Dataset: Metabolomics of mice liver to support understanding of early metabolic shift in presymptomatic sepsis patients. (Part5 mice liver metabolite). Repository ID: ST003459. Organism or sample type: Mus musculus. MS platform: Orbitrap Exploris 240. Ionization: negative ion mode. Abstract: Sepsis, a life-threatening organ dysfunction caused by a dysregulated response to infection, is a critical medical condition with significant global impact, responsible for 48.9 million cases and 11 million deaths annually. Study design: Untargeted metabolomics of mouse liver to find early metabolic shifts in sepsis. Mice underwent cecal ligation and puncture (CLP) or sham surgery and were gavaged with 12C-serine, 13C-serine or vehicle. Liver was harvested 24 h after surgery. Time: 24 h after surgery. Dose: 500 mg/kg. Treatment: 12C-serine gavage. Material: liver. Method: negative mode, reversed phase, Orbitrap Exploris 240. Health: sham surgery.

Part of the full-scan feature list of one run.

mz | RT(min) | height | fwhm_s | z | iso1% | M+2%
703.166 | 8.81 | 1.5e5 | 4 | 1 | 39 | 29
203.082 | 8.81 | 1.4e5 | 5 | - | - | -
496.284 | 8.81 | 1.3e5 | 3 | - | - | -
110.976 | 8.81 | 1.3e5 | 5 | - | - | -
598.239 | 8.81 | 1.2e5 | 3 | - | - | -
203.087 | 8.81 | 1.2e5 | 4 | - | - | -
925.547 | 8.81 | 1.2e5 | 3 | - | - | -
543.257 | 8.81 | 1.0e5 | 3 | - | - | -
494.228 | 8.81 | 1.0e5 | 3 | - | - | -
935.513 | 8.81 | 8.9e4 | 3 | - | - | -
293.178 | 8.81 | 8.6e4 | 3 | - | - | -
677.239 | 8.81 | 7.9e4 | 5 | - | - | -
495.267 | 8.81 | 7.9e4 | 3 | - | - | -
555.196 | 8.81 | 7.7e4 | 3 | - | - | -
523.289 | 8.81 | 7.6e4 | 3 | - | - | -
353.200 | 8.81 | 7.5e4 | 4 | - | - | -
574.225 | 8.81 | 7.0e4 | 3 | - | - | -
569.306 | 8.81 | 7.0e4 | 3 | - | - | -
442.167 | 8.81 | 6.6e4 | 5 | - | - | -
544.204 | 8.81 | 6.3e4 | 5 | - | - | -
649.132 | 8.81 | 6.1e4 | 3 | - | - | -
203.074 | 8.81 | 5.9e4 | 3 | - | - | -
248.922 | 8.81 | 5.6e4 | 10 | - | - | -
391.908 | 8.81 | 5.6e4 | 6 | - | - | -
537.251 | 8.81 | 5.2e4 | 3 | - | - | -
147.942 | 8.81 | 4.6e4 | 31 | - | - | -
189.940 | 8.81 | 3.9e4 | 18 | - | - | -
330.886 | 8.81 | 3.6e4 | 4 | - | - | -
501.202 | 8.82 | 1.8e5 | 3 | - | - | -
527.275 | 8.82 | 1.5e5 | 5 | 1 | 36 | -
761.199 | 8.82 | 1.3e5 | 5 | 1 | 43 | -
118.993 | 8.82 | 1.3e5 | 8 | - | - | -
647.206 | 8.82 | 1.3e5 | 5 | 1 | 34 | -
390.906 | 8.82 | 1.2e5 | 8 | - | - | -
469.264 | 8.82 | 1.2e5 | 3 | - | - | -
565.238 | 8.82 | 1.2e5 | 4 | 1 | 49 | -
715.200 | 8.82 | 1.1e5 | 5 | 1 | 52 | -
300.920 | 8.82 | 1.0e5 | 7 | - | - | -
669.161 | 8.82 | 9.0e4 | 3 | - | - | -
185.947 | 8.82 | 8.8e4 | 6 | - | - | -
313.165 | 8.82 | 8.7e4 | 4 | - | - | -
655.166 | 8.82 | 8.6e4 | 3 | 1 | 58 | -
561.174 | 8.82 | 8.2e4 | 5 | - | - | -
647.132 | 8.82 | 7.7e4 | 4 | - | - | -
687.194 | 8.82 | 7.5e4 | 4 | - | - | -
574.145 | 8.82 | 7.4e4 | 3 | - | - | -
615.195 | 8.82 | 6.7e4 | 4 | - | - | -
755.182 | 8.82 | 5.9e4 | 5 | - | - | -
557.199 | 8.82 | 5.8e4 | 4 | - | - | -
593.274 | 8.82 | 5.5e4 | 3 | - | - | -
839.141 | 8.82 | 5.4e4 | 3 | - | - | -
629.220 | 8.82 | 5.4e4 | 3 | - | - | -
396.146 | 8.82 | 5.1e4 | 3 | - | - | -
344.864 | 8.82 | 5.0e4 | 12 | - | - | -
554.196 | 8.82 | 4.9e4 | 3 | - | - | -
455.312 | 8.82 | 4.7e4 | 3 | - | - | -
551.197 | 8.82 | 4.7e4 | 3 | - | - | -
695.137 | 8.82 | 4.5e4 | 5 | - | - | -
84.991 | 8.82 | 4.3e4 | 8 | - | - | -
187.098 | 8.82 | 4.0e4 | 12 | - | - | -
633.226 | 8.82 | 3.9e4 | 4 | - | - | -
683.182 | 8.82 | 3.9e4 | 5 | - | - | -
159.887 | 8.82 | 3.4e4 | 30 | - | - | -
255.929 | 8.83 | 1.4e5 | 7 | - | - | -
455.188 | 8.83 | 1.1e5 | 4 | - | - | -
157.931 | 8.83 | 9.3e4 | 8 | - | - | -
217.952 | 8.83 | 8.0e4 | 7 | - | - | -
683.255 | 8.83 | 6.8e4 | 5 | - | - | -
175.942 | 8.83 | 5.8e4 | 16 | - | - | -
444.878 | 8.83 | 4.2e4 | 9 | - | - | -
377.892 | 8.83 | 3.7e4 | 5 | - | - | -
569.206 | 8.84 | 1.7e5 | 5 | 1 | 58 | -
393.250 | 8.84 | 7.8e4 | 3 | - | - | -
553.876 | 8.84 | 3.5e4 | 5 | - | - | -
446.162 | 8.85 | 1.7e5 | 3 | 1 | 23 | -
436.132 | 8.85 | 1.5e5 | 3 | - | - | -
394.152 | 8.85 | 1.4e5 | 3 | - | - | -
377.162 | 8.85 | 1.1e5 | 3 | - | - | -
472.109 | 8.85 | 1.0e5 | 3 | - | - | -
445.149 | 8.85 | 8.4e4 | 3 | - | - | -
302.874 | 8.85 | 4.6e4 | 9 | - | - | -
141.936 | 8.86 | 3.1e4 | 16 | - | - | -
223.900 | 8.87 | 9.3e4 | 9 | - | - | -
426.829 | 8.87 | 3.9e4 | 3 | - | - | -
102.934 | 8.88 | 7.2e4 | 3 | - | - | -
316.801 | 8.88 | 6.8e4 | 180 | - | - | -
207.931 | 8.89 | 4.9e4 | 10 | - | - | -
160.893 | 8.89 | 3.4e4 | 24 | - | - | -
556.720 | 8.89 | 3.0e4 | 7 | - | - | -
339.807 | 8.90 | 6.1e4 | 18 | - | - | -
171.947 | 8.90 | 3.4e4 | 14 | - | - | -
102.957 | 8.90 | 3.3e4 | 5 | - | - | -
222.901 | 8.91 | 4.2e4 | 23 | - | - | -
127.942 | 8.91 | 4.0e4 | 9 | - | - | -
241.914 | 8.91 | 3.6e4 | 12 | - | - | -
483.791 | 8.91 | 3.5e4 | 9 | - | - | -
348.839 | 8.91 | 3.2e4 | 7 | - | - | -
403.850 | 8.91 | 3.1e4 | 7 | - | - | -
124.891 | 8.91 | 3.1e4 | 3 | - | - | -
240.856 | 8.91 | 2.9e4 | 3 | - | - | -
269.877 | 8.93 | 5.8e4 | 10 | - | - | -
184.856 | 8.93 | 5.3e4 | 12 | - | - | -
183.856 | 8.93 | 4.9e4 | 10 | - | - | -
200.859 | 8.93 | 4.7e4 | 10 | - | - | -
171.886 | 8.93 | 4.2e4 | 10 | - | - | -
121.923 | 8.93 | 3.7e4 | 8 | - | - | -
158.939 | 8.93 | 3.4e4 | 4 | - | - | -
114.949 | 8.93 | 3.4e4 | 9 | - | - | -
669.750 | 8.93 | 3.3e4 | 10 | - | - | -
227.901 | 8.93 | 3.3e4 | 10 | - | - | -
406.862 | 8.93 | 3.0e4 | 6 | - | - | -
538.802 | 8.93 | 2.9e4 | 10 | - | - | -
544.998 | 8.94 | 1.5e5 | 3 | - | - | -
530.024 | 8.94 | 8.6e4 | 3 | - | - | -
209.919 | 8.94 | 5.4e4 | 7 | - | - | -
384.874 | 8.94 | 3.7e4 | 9 | - | - | -
294.880 | 8.94 | 3.2e4 | 8 | - | - | -
396.146 | 8.95 | 1.1e5 | 7 | - | - | -
525.087 | 8.95 | 1.0e5 | 6 | - | - | -
661.062 | 8.95 | 6.9e4 | 7 | - | - | -
206.855 | 8.95 | 5.9e4 | 55 | - | - | -
318.798 | 8.95 | 4.6e4 | 12 | - | - | -
441.127 | 8.95 | 4.1e4 | 4 | - | - | -
231.871 | 8.95 | 3.6e4 | 16 | - | - | -
278.890 | 8.95 | 3.5e4 | 10 | - | - | -
251.938 | 8.95 | 3.4e4 | 16 | - | - | -
256.921 | 8.95 | 3.3e4 | 17 | - | - | -
180.919 | 8.95 | 3.0e4 | 11 | - | - | -
447.144 | 8.96 | 1.3e5 | 5 | - | - | -
457.099 | 8.96 | 1.1e5 | 6 | - | - | -
593.074 | 8.96 | 8.8e4 | 5 | - | - | -
515.131 | 8.96 | 5.4e4 | 9 | - | - | -
204.018 | 8.96 | 5.4e4 | 25 | - | - | -
238.858 | 8.96 | 4.9e4 | 35 | - | - | -
126.874 | 8.96 | 4.4e4 | 11 | - | - | -
143.932 | 8.96 | 4.0e4 | 14 | - | - | -
323.169 | 8.96 | 3.9e4 | 12 | - | - | -
156.895 | 8.96 | 3.3e4 | 10 | - | - | -
233.890 | 8.96 | 3.2e4 | 5 | - | - | -
541.824 | 8.96 | 3.2e4 | 9 | - | - | -
176.949 | 8.97 | 3.4e4 | 15 | - | - | -
266.896 | 8.97 | 3.3e4 | 12 | - | - | -
141.868 | 8.97 | 3.1e4 | 9 | - | - | -
306.908 | 8.98 | 3.2e4 | 18 | - | - | -
117.000 | 8.98 | 3.2e4 | 10 | - | - | -
146.884 | 8.98 | 3.1e4 | 7 | - | - | -
173.876 | 8.98 | 3.0e4 | 6 | - | - | -
219.951 | 8.99 | 9.9e4 | 7 | - | - | -
216.883 | 8.99 | 7.1e4 | 14 | - | - | -
573.789 | 8.99 | 3.8e4 | 4 | - | - | -
357.922 | 8.99 | 3.5e4 | 22 | - | - | -
223.901 | 9.00 | 1.0e5 | 7 | - | - | -
212.921 | 9.00 | 4.6e4 | 37 | - | - | -
309.857 | 9.00 | 3.5e4 | 12 | - | - | -
524.775 | 9.01 | 3.7e4 | 17 | - | - | -
288.936 | 9.02 | 3.7e4 | 12 | - | - | -
188.888 | 9.02 | 3.6e4 | 12 | - | - | -
481.793 | 9.02 | 3.3e4 | 5 | - | - | -
147.935 | 9.02 | 3.0e4 | 16 | - | - | -
654.806 | 9.03 | 3.6e4 | 12 | - | - | -
257.920 | 9.03 | 3.5e4 | 12 | - | - | -
172.909 | 9.05 | 4.0e4 | 24 | - | - | -
178.904 | 9.05 | 3.6e4 | 26 | - | - | -
756.740 | 9.05 | 3.5e4 | 12 | - | - | -
221.842 | 9.05 | 3.1e4 | 10 | - | - | -
214.926 | 9.05 | 3.0e4 | 15 | - | - | -
418.130 | 9.06 | 1.4e5 | 4 | - | - | -
398.072 | 9.06 | 1.1e5 | 3 | - | - | -
102.933 | 9.06 | 6.7e4 | 4 | - | - | -
438.178 | 9.06 | 6.4e4 | 3 | - | - | -
489.175 | 9.06 | 6.3e4 | 3 | - | - | -
421.188 | 9.06 | 5.8e4 | 3 | - | - | -
400.069 | 9.06 | 5.8e4 | 3 | - | - | -
199.887 | 9.06 | 4.8e4 | 16 | - | - | -
270.971 | 9.06 | 3.9e4 | 37 | - | - | -
407.879 | 9.06 | 3.8e4 | 43 | - | - | -
330.827 | 9.06 | 3.2e4 | 7 | - | - | -
184.890 | 9.06 | 3.0e4 | 14 | - | - | -
482.138 | 9.07 | 1.3e5 | 5 | - | - | -
223.901 | 9.07 | 1.0e5 | 6 | - | - | -
146.966 | 9.07 | 8.1e4 | 19 | - | - | -
480.140 | 9.07 | 6.0e4 | 5 | - | - | -
384.874 | 9.07 | 5.3e4 | 20 | - | - | -
505.244 | 9.07 | 4.9e4 | 3 | - | - | -
191.932 | 9.07 | 4.9e4 | 19 | - | - | -
492.167 | 9.07 | 4.8e4 | 5 | - | - | -
224.909 | 9.07 | 4.4e4 | 16 | - | - | -
325.907 | 9.07 | 3.9e4 | 33 | - | - | -
417.849 | 9.07 | 3.9e4 | 28 | - | - | -
394.817 | 9.07 | 3.5e4 | 18 | - | - | -
302.874 | 9.07 | 3.2e4 | 9 | - | - | -
403.849 | 9.07 | 3.2e4 | 9 | - | - | -
170.833 | 9.07 | 3.1e4 | 5 | - | - | -
204.897 | 9.07 | 2.9e4 | 10 | - | - | -
514.148 | 9.08 | 1.6e5 | 4 | - | - | -
219.951 | 9.08 | 8.3e4 | 3 | - | - | -
738.022 | 9.08 | 7.8e4 | 3 | - | - | -
550.126 | 9.08 | 7.0e4 | 5 | - | - | -
476.104 | 9.08 | 6.6e4 | 3 | - | - | -
593.099 | 9.08 | 6.2e4 | 3 | - | - | -
